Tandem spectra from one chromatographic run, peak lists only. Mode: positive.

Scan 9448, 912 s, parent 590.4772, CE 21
68.995 | 164 / 102.128 | 999 / 112.963 | 133 / 131.901 | 156 / 201.086 | 160 / 211.867 | 189 / 235.182 | 145 / 442.830 | 138 / 443.064 | 155

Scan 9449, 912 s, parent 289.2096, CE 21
88.112 | 999 / 124.146 | 109 / 131.142 | 102 / 197.240 | 104 / 269.784 | 103

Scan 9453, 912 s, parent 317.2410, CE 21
50.078 | 86 / 63.026 | 99 / 99.074 | 77 / 102.128 | 999 / 104.110 | 90 / 136.000 | 96

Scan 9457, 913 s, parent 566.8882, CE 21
158.964 | 708 / 281.295 | 487 / 282.279 | 616 / 282.298 | 383 / 283.282 | 857 / 299.305 | 390 / 300.309 | 766 / 310.310 | 643 / 310.330 | 454 / 311.315 | 807 / 327.337 | 732 / 328.341 | 587 / 430.914 | 999 / 530.297 | 403

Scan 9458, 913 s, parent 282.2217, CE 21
51.916 | 39 / 58.009 | 41 / 214.062 | 44 / 282.221 | 999

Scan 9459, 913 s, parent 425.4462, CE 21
52.974 | 514 / 158.964 | 999 / 223.062 | 576 / 369.279 | 688 / 377.158 | 776 / 421.118 | 629

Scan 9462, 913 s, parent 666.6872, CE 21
90.988 | 57 / 102.128 | 999 / 179.089 | 61 / 322.262 | 50 / 382.408 | 71 / 434.193 | 69 / 440.744 | 55 / 441.941 | 58 / 509.784 | 56 / 554.339 | 105 / 565.566 | 144 / 610.399 | 69 / 657.106 | 65 / 666.686 | 170

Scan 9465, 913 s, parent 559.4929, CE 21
158.964 | 999 / 170.154 | 642 / 184.922 | 437 / 207.185 | 383 / 455.189 | 346 / 497.352 | 328 / 518.451 | 449

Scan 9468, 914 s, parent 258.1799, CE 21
171.208 | 38 / 196.005 | 116 / 213.987 | 35 / 238.825 | 43 / 258.179 | 999

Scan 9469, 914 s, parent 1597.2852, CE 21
151.689 | 893 / 153.852 | 825 / 168.585 | 955 / 216.508 | 882 / 295.137 | 965 / 604.340 | 923 / 606.628 | 894 / 636.975 | 991 / 891.484 | 999 / 1322.379 | 965

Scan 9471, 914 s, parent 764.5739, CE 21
102.128 | 999 / 764.574 | 348

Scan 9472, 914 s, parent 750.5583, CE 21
88.112 | 999 / 750.558 | 635

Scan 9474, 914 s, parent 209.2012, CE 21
149.023 | 41 / 167.034 | 8 / 209.201 | 999

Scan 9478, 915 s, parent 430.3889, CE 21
60.081 | 91 / 64.977 | 77 / 67.032 | 36 / 98.984 | 54 / 125.120 | 37 / 145.158 | 31 / 149.136 | 34 / 158.964 | 999 / 211.081 | 33 / 311.295 | 43 / 320.920 | 37 / 430.387 | 74

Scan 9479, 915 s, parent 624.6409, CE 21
66.022 | 229 / 88.112 | 999 / 125.847 | 159 / 221.012 | 156 / 239.096 | 206 / 324.157 | 165 / 368.314 | 171 / 513.255 | 305 / 552.607 | 169 / 566.570 | 184 / 586.217 | 219

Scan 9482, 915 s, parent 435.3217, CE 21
50.961 | 176 / 56.061 | 196 / 57.038 | 192 / 76.080 | 213 / 100.110 | 205 / 139.917 | 219 / 196.984 | 190 / 203.085 | 999 / 324.247 | 207 / 326.679 | 200 / 435.325 | 697

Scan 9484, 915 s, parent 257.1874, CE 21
177.986 | 9 / 194.009 | 10 / 195.013 | 32 / 239.042 | 10 / 257.187 | 999

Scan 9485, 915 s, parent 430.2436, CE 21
60.081 | 95 / 64.977 | 106 / 95.019 | 42 / 98.984 | 48 / 134.006 | 47 / 158.964 | 999 / 211.761 | 46 / 240.226 | 46 / 403.698 | 45 / 430.243 | 595

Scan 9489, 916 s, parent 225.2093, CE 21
65.952 | 87 / 88.112 | 228 / 100.112 | 998 / 102.128 | 999

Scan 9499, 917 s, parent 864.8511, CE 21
112.112 | 135 / 184.170 | 154 / 187.971 | 115 / 200.201 | 164 / 369.352 | 999 / 372.395 | 137 / 679.272 | 114

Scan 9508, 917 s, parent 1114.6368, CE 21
118.126 | 683 / 222.049 | 686 / 284.881 | 651 / 428.502 | 764 / 429.958 | 726 / 430.060 | 743 / 451.845 | 715 / 708.841 | 999

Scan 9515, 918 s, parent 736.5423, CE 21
78.094 | 26 / 133.085 | 27 / 255.813 | 34 / 495.267 | 57 / 551.327 | 84 / 607.387 | 152 / 663.453 | 175 / 677.078 | 26 / 736.542 | 999

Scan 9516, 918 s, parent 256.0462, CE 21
88.076 | 78 / 194.009 | 620 / 256.046 | 999

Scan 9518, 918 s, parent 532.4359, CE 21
70.896 | 313 / 90.000 | 295 / 142.123 | 999 / 256.948 | 424 / 275.741 | 356 / 420.770 | 387 / 421.206 | 390 / 472.880 | 392 / 518.447 | 413 / 524.750 | 346

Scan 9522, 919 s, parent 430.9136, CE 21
60.081 | 113 / 64.977 | 99 / 90.086 | 32 / 158.964 | 999 / 179.155 | 30 / 294.941 | 38 / 311.293 | 40 / 430.915 | 152

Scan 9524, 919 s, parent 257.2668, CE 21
58.923 | 8 / 194.010 | 9 / 195.012 | 24 / 225.969 | 8 / 241.057 | 8 / 257.267 | 999

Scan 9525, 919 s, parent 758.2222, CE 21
149.045 | 96 / 184.073 | 62 / 221.084 | 127 / 239.095 | 51 / 281.050 | 203 / 299.062 | 363 / 341.017 | 63 / 344.977 | 48 / 355.069 | 177 / 359.029 | 154 / 415.037 | 144 / 429.088 | 148 / 503.108 | 147 / 758.220 | 999

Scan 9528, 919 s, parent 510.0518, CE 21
102.128 | 997 / 195.956 | 918 / 203.056 | 957 / 302.136 | 858 / 302.349 | 999

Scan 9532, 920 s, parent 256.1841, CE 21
88.076 | 5 / 125.107 | 7 / 194.009 | 47 / 256.184 | 999

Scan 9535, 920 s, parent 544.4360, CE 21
65.044 | 636 / 193.041 | 645 / 224.019 | 999 / 227.082 | 963 / 274.094 | 641 / 329.256 | 756 / 469.443 | 609

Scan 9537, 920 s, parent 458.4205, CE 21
88.112 | 999 / 286.846 | 668 / 313.848 | 591 / 363.902 | 848

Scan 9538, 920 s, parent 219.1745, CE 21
74.896 | 22 / 76.027 | 20 / 86.981 | 20 / 177.091 | 21 / 211.220 | 21 / 216.943 | 22 / 219.174 | 999

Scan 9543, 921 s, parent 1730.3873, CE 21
151.442 | 878 / 199.097 | 781 / 255.366 | 802 / 286.819 | 733 / 341.383 | 999 / 359.025 | 864 / 378.093 | 850 / 391.586 | 759 / 710.799 | 810 / 754.773 | 851

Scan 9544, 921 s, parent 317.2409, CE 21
102.128 | 999 / 153.919 | 73 / 193.910 | 67 / 202.065 | 117 / 202.089 | 145 / 205.152 | 78 / 208.995 | 74 / 209.007 | 75 / 265.212 | 70

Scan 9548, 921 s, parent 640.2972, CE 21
102.128 | 999 / 176.026 | 162 / 177.129 | 139 / 286.989 | 173 / 379.289 | 168 / 504.893 | 147 / 538.537 | 167

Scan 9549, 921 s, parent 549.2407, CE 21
72.043 | 273 / 162.940 | 283 / 203.085 | 999 / 313.235 | 258 / 413.266 | 421

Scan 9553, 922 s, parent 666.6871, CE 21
102.128 | 999 / 199.093 | 49 / 256.846 | 52 / 293.303 | 50 / 532.535 | 45 / 554.338 | 66 / 565.569 | 88 / 666.687 | 158

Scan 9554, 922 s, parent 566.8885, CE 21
158.964 | 999 / 281.296 | 511 / 282.279 | 580 / 283.283 | 750 / 299.305 | 764 / 300.310 | 781 / 310.310 | 404 / 310.331 | 521 / 311.314 | 951 / 328.340 | 582 / 391.203 | 362 / 430.913 | 628 / 519.500 | 358 / 524.988 | 358

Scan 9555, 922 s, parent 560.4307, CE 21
63.889 | 751 / 158.964 | 999 / 170.154 | 753 / 185.188 | 589 / 200.944 | 661 / 203.894 | 568 / 471.706 | 619 / 475.171 | 718 / 478.386 | 704 / 498.988 | 670

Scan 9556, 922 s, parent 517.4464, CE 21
214.213 | 792 / 249.833 | 862 / 387.299 | 882 / 475.395 | 960 / 517.444 | 999

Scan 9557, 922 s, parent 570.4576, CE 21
86.932 | 166 / 89.060 | 249 / 133.086 | 304 / 170.112 | 172 / 193.887 | 178 / 198.215 | 205 / 302.996 | 161 / 371.227 | 247 / 379.324 | 176 / 570.457 | 999

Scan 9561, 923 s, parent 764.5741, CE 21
102.128 | 999 / 764.574 | 391

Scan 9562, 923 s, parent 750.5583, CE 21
88.112 | 999 / 750.558 | 568

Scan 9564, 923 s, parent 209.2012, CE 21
149.023 | 43 / 167.034 | 5 / 209.201 | 999

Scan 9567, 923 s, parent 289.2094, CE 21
50.494 | 100 / 61.210 | 99 / 79.868 | 106 / 88.112 | 999 / 161.423 | 94 / 220.969 | 95 / 278.656 | 102

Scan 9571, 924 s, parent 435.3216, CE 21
52.911 | 314 / 195.811 | 276 / 199.776 | 327 / 213.869 | 263 / 233.148 | 323 / 263.063 | 295 / 312.667 | 293 / 435.325 | 999

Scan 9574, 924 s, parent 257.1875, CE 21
125.944 | 10 / 128.996 | 8 / 178.027 | 9 / 195.013 | 31 / 196.005 | 11 / 218.192 | 10 / 257.188 | 999

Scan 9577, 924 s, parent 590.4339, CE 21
88.011 | 153 / 102.128 | 999 / 112.991 | 126 / 313.324 | 149 / 390.855 | 138 / 590.426 | 199

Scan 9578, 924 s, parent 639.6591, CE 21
102.128 | 999 / 103.131 | 257 / 176.214 | 159 / 200.111 | 155 / 310.882 | 184 / 317.393 | 170 / 469.548 | 167 / 538.544 | 197 / 569.469 | 162 / 584.973 | 171 / 639.657 | 276

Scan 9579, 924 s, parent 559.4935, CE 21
108.913 | 373 / 175.837 | 372 / 517.445 | 999

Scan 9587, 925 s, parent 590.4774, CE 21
91.957 | 130 / 102.128 | 999 / 122.005 | 132 / 155.998 | 138 / 156.812 | 119 / 206.216 | 112 / 262.033 | 122 / 271.159 | 132 / 346.851 | 132 / 378.326 | 147

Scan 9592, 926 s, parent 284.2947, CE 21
284.056 | 11 / 284.295 | 999

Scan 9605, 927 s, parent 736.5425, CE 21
120.953 | 31 / 132.173 | 32 / 144.137 | 31 / 170.818 | 30 / 202.066 | 42 / 216.890 | 35 / 219.866 | 33 / 443.817 | 33 / 495.264 | 68 / 551.328 | 65 / 607.389 | 182 / 625.562 | 37 / 663.451 | 143 / 736.542 | 999

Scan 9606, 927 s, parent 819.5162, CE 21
156.175 | 999 / 180.027 | 702 / 330.079 | 729 / 513.027 | 635 / 624.723 | 732 / 625.905 | 692 / 808.656 | 748

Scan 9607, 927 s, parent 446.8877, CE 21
143.086 | 304 / 149.023 | 546 / 174.938 | 999 / 184.783 | 299 / 193.007 | 318 / 202.090 | 484 / 251.781 | 351 / 326.965 | 341

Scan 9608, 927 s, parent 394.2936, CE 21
137.830 | 455 / 143.960 | 412 / 149.024 | 665 / 150.026 | 638 / 151.028 | 874 / 177.048 | 525 / 209.117 | 999 / 290.769 | 444 / 394.297 | 582

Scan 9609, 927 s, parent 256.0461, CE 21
88.076 | 67 / 125.107 | 110 / 194.009 | 599 / 256.046 | 999

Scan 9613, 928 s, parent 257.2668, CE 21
116.856 | 7 / 194.010 | 11 / 195.012 | 21 / 253.297 | 8 / 257.267 | 999

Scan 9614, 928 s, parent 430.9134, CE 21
60.081 | 96 / 64.977 | 115 / 71.092 | 34 / 74.999 | 34 / 126.065 | 35 / 127.991 | 33 / 153.884 | 34 / 158.964 | 999 / 234.801 | 33 / 357.247 | 35 / 378.894 | 34 / 390.374 | 33 / 402.399 | 43 / 430.916 | 203

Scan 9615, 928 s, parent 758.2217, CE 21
149.045 | 94 / 184.074 | 40 / 221.085 | 82 / 225.043 | 38 / 281.052 | 138 / 299.061 | 282 / 326.967 | 40 / 341.018 | 56 / 355.070 | 150 / 359.029 | 153 / 415.036 | 163 / 429.090 | 136 / 503.107 | 112 / 758.221 | 999

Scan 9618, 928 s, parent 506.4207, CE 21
59.045 | 570 / 94.928 | 681 / 102.128 | 895 / 116.107 | 999 / 241.033 | 629 / 260.209 | 658 / 322.073 | 756 / 374.124 | 637

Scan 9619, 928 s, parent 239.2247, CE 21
102.128 | 999 / 136.030 | 87

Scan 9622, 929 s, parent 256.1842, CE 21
88.076 | 7 / 125.107 | 6 / 157.079 | 5 / 194.009 | 45 / 256.184 | 999

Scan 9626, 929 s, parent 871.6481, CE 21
132.127 | 133 / 209.202 | 999 / 236.097 | 173 / 513.082 | 162 / 832.746 | 181

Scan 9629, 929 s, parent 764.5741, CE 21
84.886 | 145 / 102.128 | 999 / 103.131 | 383 / 195.895 | 118 / 232.925 | 129 / 318.274 | 119

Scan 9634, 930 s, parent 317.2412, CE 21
52.856 | 95 / 60.460 | 99 / 64.581 | 100 / 81.156 | 93 / 96.370 | 96 / 102.128 | 999 / 160.441 | 85 / 194.753 | 80 / 203.085 | 568

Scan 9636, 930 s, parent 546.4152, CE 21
156.138 | 999 / 190.217 | 310 / 206.908 | 343 / 230.142 | 379 / 290.069 | 340 / 443.710 | 386 / 463.258 | 322

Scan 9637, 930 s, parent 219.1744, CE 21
86.009 | 20 / 134.983 | 24 / 219.174 | 999

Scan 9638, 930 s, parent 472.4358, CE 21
58.411 | 559 / 64.248 | 504 / 87.989 | 511 / 89.455 | 521 / 102.128 | 999 / 128.443 | 605 / 152.328 | 498 / 177.403 | 486 / 202.206 | 546

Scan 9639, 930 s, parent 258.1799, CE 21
54.025 | 30 / 72.020 | 33 / 74.893 | 38 / 86.086 | 30 / 95.982 | 26 / 145.095 | 33 / 196.004 | 92 / 239.794 | 34 / 256.314 | 31 / 258.179 | 999

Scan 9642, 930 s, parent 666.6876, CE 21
102.128 | 999 / 110.914 | 46 / 172.221 | 48 / 176.946 | 50 / 237.133 | 63 / 302.312 | 49 / 327.337 | 62 / 350.429 | 55 / 488.326 | 49 / 494.292 | 57 / 550.408 | 53 / 565.566 | 188 / 610.402 | 84 / 666.684 | 237

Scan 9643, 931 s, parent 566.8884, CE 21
158.964 | 784 / 282.280 | 505 / 282.298 | 401 / 283.282 | 528 / 299.306 | 571 / 300.308 | 441 / 310.312 | 999 / 311.314 | 899 / 327.336 | 455 / 328.339 | 773 / 430.914 | 529

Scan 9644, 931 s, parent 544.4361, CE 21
107.130 | 603 / 145.939 | 578 / 154.160 | 741 / 158.964 | 999 / 167.994 | 961 / 175.093 | 538 / 227.082 | 910 / 305.139 | 642 / 316.877 | 604

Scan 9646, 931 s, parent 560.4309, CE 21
67.061 | 839 / 82.983 | 861 / 147.076 | 994 / 158.964 | 929 / 170.154 | 999 / 233.030 | 856

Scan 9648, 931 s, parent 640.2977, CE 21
102.128 | 999 / 103.131 | 249 / 133.078 | 199 / 344.215 | 260 / 386.459 | 207 / 538.539 | 209 / 539.537 | 231 / 607.203 | 199

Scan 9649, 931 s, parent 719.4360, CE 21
116.143 | 830 / 514.707 | 999 / 680.059 | 860 / 712.007 | 886 / 712.170 | 860

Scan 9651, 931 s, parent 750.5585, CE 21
88.112 | 999 / 750.558 | 613

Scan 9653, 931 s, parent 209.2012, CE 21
149.023 | 39 / 167.034 | 6 / 209.201 | 999

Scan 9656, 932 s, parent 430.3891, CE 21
60.081 | 130 / 64.977 | 89 / 76.049 | 34 / 86.876 | 36 / 158.964 | 999 / 311.294 | 45 / 430.389 | 97

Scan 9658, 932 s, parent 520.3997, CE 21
75.013 | 999 / 78.022 | 796 / 89.060 | 915 / 467.720 | 768

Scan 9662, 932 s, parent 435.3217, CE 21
62.915 | 323 / 99.982 | 400 / 165.213 | 337 / 169.055 | 394 / 240.057 | 348 / 268.090 | 350 / 383.970 | 368 / 418.009 | 338 / 435.326 | 999

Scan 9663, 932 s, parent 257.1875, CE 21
52.936 | 9 / 56.958 | 11 / 143.176 | 10 / 181.187 | 10 / 195.013 | 23 / 243.999 | 9 / 257.188 | 999

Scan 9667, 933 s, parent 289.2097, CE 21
61.930 | 99 / 76.071 | 102 / 88.112 | 999 / 197.897 | 103 / 272.992 | 98

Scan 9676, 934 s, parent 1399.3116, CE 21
149.133 | 999 / 158.850 | 440 / 206.239 | 562 / 244.198 | 428 / 567.606 | 433

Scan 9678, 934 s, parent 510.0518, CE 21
78.073 | 867 / 133.870 | 991 / 339.330 | 999 / 428.731 | 889

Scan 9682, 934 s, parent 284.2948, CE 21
284.057 | 13 / 284.295 | 999

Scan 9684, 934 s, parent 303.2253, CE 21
55.046 | 71 / 67.970 | 62 / 87.035 | 83 / 94.957 | 59 / 102.128 | 999 / 166.942 | 63 / 230.265 | 61

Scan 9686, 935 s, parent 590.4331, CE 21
102.127 | 999 / 160.879 | 140 / 198.190 | 147 / 260.020 | 136 / 590.431 | 374

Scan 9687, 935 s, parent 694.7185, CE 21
102.128 | 999 / 102.918 | 238 / 171.961 | 233 / 230.216 | 235 / 398.248 | 235 / 450.543 | 319 / 625.414 | 227 / 694.719 | 573

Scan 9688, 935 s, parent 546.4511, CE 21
91.970 | 412 / 102.127 | 465 / 156.139 | 999 / 171.159 | 383 / 427.007 | 412

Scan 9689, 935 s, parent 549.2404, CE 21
70.009 | 841 / 71.086 | 827 / 149.096 | 857 / 150.911 | 909 / 186.788 | 764 / 189.812 | 836 / 210.914 | 824 / 237.182 | 807 / 262.131 | 867 / 413.265 | 999 / 457.294 | 841

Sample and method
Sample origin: Homo sapiens; human cytomegalovirus
Mass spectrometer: Thermo Orbitrap Exploris 240
Dose: 100 ug/mL
Treatment: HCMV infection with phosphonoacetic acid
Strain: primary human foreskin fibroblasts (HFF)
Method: positive mode, reversed phase C18
Material: cultured primary fibroblast cells
Time: 72 hours post infection
Data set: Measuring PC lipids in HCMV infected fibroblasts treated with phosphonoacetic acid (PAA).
